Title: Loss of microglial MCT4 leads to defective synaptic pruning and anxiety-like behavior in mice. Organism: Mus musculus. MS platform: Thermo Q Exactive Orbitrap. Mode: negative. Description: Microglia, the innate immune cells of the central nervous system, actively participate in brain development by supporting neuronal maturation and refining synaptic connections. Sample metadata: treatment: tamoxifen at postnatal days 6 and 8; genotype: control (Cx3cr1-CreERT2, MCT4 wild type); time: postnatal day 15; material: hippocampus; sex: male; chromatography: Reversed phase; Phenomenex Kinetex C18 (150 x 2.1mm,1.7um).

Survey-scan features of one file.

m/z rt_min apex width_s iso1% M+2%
793.064 0.56 7.9e4 1 - -
288.083 0.56 7.9e4 3 - -
253.049 0.56 6.1e4 3 - -
260.088 0.56 5.7e4 2 - -
275.124 0.56 5.3e4 2 - -
142.974 0.56 3.4e4 2 - -
246.072 0.56 3.2e4 2 - -
248.969 0.56 3.2e4 2 - -
219.061 0.56 3.1e4 2 - -
239.034 0.57 1.1e5 2 - -
279.566 0.57 9.8e4 3 - -
258.038 0.57 9.2e4 2 - -
189.051 0.57 8.2e4 2 - -
251.988 0.57 8.2e4 2 - -
560.139 0.57 7.9e4 2 - -
233.077 0.57 7.8e4 2 - -
203.066 0.57 6.8e4 2 - -
547.120 0.57 6.2e4 2 - -
80.962 0.57 6.2e4 3 - -
504.051 0.57 5.8e4 2 - -
231.098 0.57 5.7e4 2 - -
585.076 0.57 5.7e4 3 - -
392.059 0.57 3.2e4 1 - -
238.939 0.57 3.1e4 3 - -
377.059 0.57 3.1e4 2 - -
345.023 0.57 2.8e4 3 - -
152.994 0.57 1.1e5 2 - -
344.075 0.57 1.1e5 2 - -
204.004 0.57 9.5e4 3 - -
105.018 0.57 8.6e4 2 - -
72.991 0.57 8.0e4 3 - -
85.028 0.57 6.6e4 5 - -
320.055 0.57 6.2e4 4 - -
523.075 0.57 6.1e4 2 - -
163.023 0.57 6.0e4 2 - -
279.083 0.57 5.5e4 2 - -
222.967 0.57 5.4e4 1 - -
392.005 0.57 5.3e4 2 - -
118.898 0.57 5.0e4 2 - -
95.951 0.57 4.0e4 2 - -
